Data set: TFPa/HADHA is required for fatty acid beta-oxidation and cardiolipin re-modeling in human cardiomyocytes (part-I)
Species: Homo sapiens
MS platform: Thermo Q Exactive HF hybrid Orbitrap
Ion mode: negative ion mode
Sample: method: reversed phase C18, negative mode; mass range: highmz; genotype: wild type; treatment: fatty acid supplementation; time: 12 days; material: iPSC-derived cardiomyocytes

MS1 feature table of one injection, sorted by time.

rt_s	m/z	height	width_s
278	1843.419	1.2e5	4
278	1843.917	1.1e5	4
278	1803.911	8.5e4	4
278	1835.913	8.3e4	3
278	1836.413	7.7e4	3
278	1872.416	4.3e4	4
278	1871.916	4.0e4	4
278	1845.409	4.1e4	4
278	1507.133	3.1e4	4
278	1920.422	2.0e4	2
278	1914.415	1.9e4	2
278	1833.894	1.9e4	2
279	1825.896	5.4e4	4
279	1834.908	3.9e4	4
279	1877.406	3.0e4	5
279	1859.912	2.5e4	3
279	1796.401	2.0e4	1
279	1814.404	1.9e4	2
279	1828.405	4.4e4	4
279	1599.135	3.2e4	4
279	1506.130	6.9e4	4
279	1848.913	4.1e4	4
279	1482.160	3.9e4	3
279	1867.903	2.8e4	4
279	1470.150	2.1e4	4
279	1295.821	8.0e4	3
279	1269.805	3.6e4	3
279	1551.142	3.1e4	3
279	1846.901	2.8e4	5
279	1566.123	2.6e4	1
279	1890.414	2.3e4	2
279	1862.400	2.1e4	2
279	1834.392	1.9e4	2
279	1852.905	4.0e4	5
279	1623.194	3.5e4	2
279	1586.111	3.5e4	4
279	1847.402	2.0e4	2
279	1811.905	1.4e5	2
279	1497.104	1.2e5	2
279	1812.406	9.9e4	2
